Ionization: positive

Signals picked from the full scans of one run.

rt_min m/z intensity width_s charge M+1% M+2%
10.61 383.788 1.4e4 2 2 64 -
10.61 386.761 1.4e4 2 - - -
10.61 750.046 1.4e4 1 - - -
10.61 364.256 1.4e4 2 - - -
10.61 395.758 1.3e4 2 2 60 -
10.61 797.624 1.3e4 2 - - -
10.61 707.537 1.3e4 2 - - -
10.61 257.939 1.2e4 2 - - -
10.61 422.762 1.2e4 2 - - -
10.61 716.517 1.2e4 2 - - -
10.61 331.843 1.2e4 2 - - -
10.61 385.276 1.1e4 2 - - -
10.61 717.587 1.0e4 2 - - -
10.61 405.790 1.0e4 2 - - -
10.61 729.584 9.4e3 2 - - -
10.61 490.810 9.3e3 2 - - -
10.61 779.049 9.0e3 1 - - -
10.61 450.297 8.4e3 2 - - -
10.61 822.642 8.2e3 2 1 40 -
10.61 736.586 7.8e3 2 - - -
10.61 391.269 7.8e3 2 - - -
10.61 476.748 7.8e3 2 - - -
10.61 738.526 7.5e3 2 - - -
10.61 360.221 7.4e3 2 - - -
10.61 423.768 7.3e3 2 - - -
10.61 336.219 6.8e3 1 - - -
10.61 599.505 6.4e3 3 - - -
10.61 369.741 6.4e3 2 - - -
10.61 772.062 6.3e3 1 - - -
10.61 868.530 6.0e3 1 - - -
10.61 611.540 5.5e3 2 - - -
10.61 771.061 5.2e3 2 - - -
10.61 786.070 4.9e3 1 - - -
10.61 346.257 4.7e3 2 - - -
10.61 436.272 4.6e3 2 - - -
10.61 544.336 4.6e3 2 - - -
10.61 623.504 4.6e3 2 - - -
10.61 462.823 4.1e3 3 - - -
10.61 651.535 3.9e3 2 - - -
10.61 573.487 3.1e3 3 - - -
10.61 381.741 1.9e4 2 2 46 -
10.61 380.269 1.8e4 2 2 37 -
10.61 702.540 1.7e4 2 - - -
10.61 421.227 1.5e4 2 2 57 -
10.61 577.519 1.4e4 3 1 36 -
10.61 601.519 1.4e4 2 1 25 -
10.61 242.913 1.3e4 5 - - -
10.61 434.307 1.2e4 2 - - -
10.61 575.506 1.1e4 3 1 50 -
10.61 378.760 9.8e3 2 - - -
10.61 472.733 9.6e3 2 2 58 -
10.61 422.228 9.3e3 2 - - -
10.61 370.746 9.1e3 2 - - -
10.61 361.271 8.9e3 2 - - -
10.61 605.551 8.9e3 3 - - -
10.61 464.351 7.9e3 2 - - -
10.61 360.849 7.6e3 3 - - -
10.61 625.517 7.5e3 3 - - -
10.61 394.751 7.2e3 3 - - -
10.61 264.268 6.5e3 2 - - -
10.61 583.508 5.2e3 2 - - -
10.62 248.900 1.7e4 14 - - -
10.62 407.757 1.6e4 2 2 38 -
10.62 335.163 1.2e4 2 - - -
10.62 289.891 1.1e4 2 - - -
10.62 299.891 8.7e3 4 - - -
10.62 370.250 8.2e3 2 - - -
10.62 256.941 7.6e3 3 - - -
10.62 471.721 6.7e3 2 - - -
10.62 480.723 5.2e3 2 - - -
10.62 432.765 5.1e3 2 - - -
10.62 486.242 4.7e3 1 - - -
10.62 286.896 4.7e3 4 - - -
10.62 429.725 4.5e3 2 - - -
10.62 463.258 4.5e3 3 - - -
10.62 479.721 4.1e3 2 - - -
10.62 376.821 3.6e3 2 - - -
10.62 100.956 1.6e4 4 - - -
10.62 406.749 1.2e4 2 2 54 -
10.62 575.499 1.2e4 2 - - -
10.62 420.764 1.1e4 2 - - -
10.62 303.887 8.9e3 5 - - -
10.62 243.922 5.6e3 4 - - -
10.62 359.165 5.2e3 2 - - -
10.62 363.788 4.7e3 20 - - -
10.62 173.929 4.4e3 15 - - -
10.62 327.206 4.3e3 2 - - -
10.62 472.231 4.1e3 2 - - -
10.62 484.729 4.0e3 3 - - -
10.62 389.722 3.9e3 2 - - -
10.62 202.895 3.8e3 10 - - -
10.62 285.895 3.6e3 2 - - -
10.62 466.716 3.5e3 3 - - -
10.62 481.724 3.2e3 2 - - -
10.63 124.956 1.5e4 5 - - -
10.63 246.861 1.0e4 4 - - -
10.63 167.986 8.6e3 4 - - -
10.63 135.991 6.1e3 4 - - -
10.63 263.888 4.9e3 6 - - -
10.63 951.414 4.9e3 2 - - -
10.63 94.966 3.2e3 5 - - -
10.63 227.945 2.9e3 4 - - -
10.63 369.350 1.8e4 4 - - -
10.63 225.911 1.2e4 3 - - -
10.63 277.860 1.1e4 3 - - -
10.63 246.864 9.9e3 5 - - -
10.63 278.894 9.1e3 8 - - -
10.63 99.512 7.3e3 6 - - -
10.63 953.425 6.4e3 2 - - -
10.63 263.882 5.0e3 3 - - -
10.63 408.787 4.7e3 5 - - -
10.63 197.914 4.4e3 3 - - -
10.63 189.114 4.4e3 4 - - -
10.63 480.224 3.8e3 2 - - -
10.63 388.255 3.5e3 2 - - -
10.63 150.996 3.3e3 1 - - -
10.64 133.926 1.3e4 3 - - -
10.64 303.883 9.5e3 7 1 31 -
10.64 91.505 9.2e3 6 - - -
10.64 254.915 7.7e3 3 - - -
10.64 163.098 7.1e3 6 - - -
10.64 155.974 6.1e3 7 - - -
10.64 279.859 5.9e3 3 - - -
10.64 156.986 5.8e3 5 - - -
10.64 238.943 5.1e3 3 - - -
10.64 282.907 4.4e3 3 - - -
10.64 117.959 4.3e3 6 - - -
10.64 213.887 3.6e3 3 - - -
10.64 295.867 3.4e3 3 - - -
10.64 348.826 3.2e3 20 - - -
10.64 91.009 2.6e3 5 - - -
10.64 126.970 1.5e4 6 - - -
10.64 184.002 1.0e4 12 - - -
10.64 125.082 9.7e3 6 - - -
10.64 127.967 8.0e3 3 - - -
10.64 165.112 7.7e3 6 - - -
10.64 186.956 7.2e3 7 - - -
10.64 108.961 6.7e3 5 - - -
10.64 149.081 5.3e3 6 - - -
10.64 294.865 5.0e3 4 - - -
10.64 88.509 4.0e3 7 - - -
10.64 72.937 3.8e3 22 - - -
10.64 100.510 3.4e3 6 - - -
10.64 69.994 2.8e3 3 - - -
10.65 276.895 1.9e4 22 - - -
10.65 115.978 1.2e4 11 - - -
10.65 90.008 6.0e3 9 - - -
10.65 136.462 5.7e3 7 - - -
10.65 305.903 5.0e3 5 - - -
10.65 262.919 3.3e3 8 - - -
10.65 252.971 3.2e3 10 - - -
10.65 199.982 3.0e3 4 - - -
10.65 204.967 2.9e3 6 - - -
10.66 68.993 1.5e4 6 - - -
10.66 98.512 1.2e4 14 - - -
10.66 61.008 6.5e3 8 - - -
10.66 149.955 6.3e3 7 - - -
10.66 127.457 3.5e3 6 - - -
10.66 147.970 2.7e3 6 - - -
10.66 278.891 8.6e3 3 - - -
10.66 195.992 4.4e3 8 - - -
10.66 167.548 3.5e3 13 - - -
10.67 118.064 1.0e4 9 - - -
10.67 265.900 5.9e3 10 - - -
10.67 56.966 3.4e3 14 - - -
10.67 388.842 3.5e3 17 - - -
10.68 275.888 1.7e4 9 - - -
10.68 184.985 4.3e3 4 - - -
10.68 223.990 4.2e3 4 - - -
10.68 129.067 4.1e3 5 - - -
10.68 245.914 3.9e3 6 - - -
10.68 347.817 1.8e4 15 - - -
10.68 288.920 1.1e4 10 - - -
10.69 123.040 1.6e4 17 - - -
10.69 392.814 1.4e4 8 - - -
10.69 82.014 5.1e3 13 - - -
10.69 254.951 2.8e3 9 - - -
10.69 112.956 1.6e4 12 - - -
10.70 176.971 1.4e4 16 - - -
10.70 237.907 6.0e3 10 - - -
10.70 298.878 2.9e3 12 - - -
10.70 239.966 1.5e4 9 1 19 -
10.70 244.946 5.6e3 11 - - -
10.70 293.898 2.7e3 8 - - -
10.71 282.903 3.9e3 5 - - -
10.71 154.004 3.7e3 18 - - -
10.71 73.531 3.1e3 9 - - -
10.71 365.828 2.7e3 14 - - -
10.71 279.092 6.0e3 22 - - -
10.71 226.955 3.7e3 14 - - -
10.72 272.933 7.2e3 7 - - -
10.72 148.976 6.0e3 15 - - -
10.72 372.870 4.4e3 10 - - -
10.72 216.950 3.2e3 9 - - -
10.72 315.878 2.8e3 10 - - -
10.72 168.023 2.7e3 13 - - -
10.72 236.939 7.1e3 13 - - -
10.72 325.870 3.8e3 12 - - -
10.73 297.875 7.6e3 13 - - -
10.73 344.875 3.7e3 9 - - -
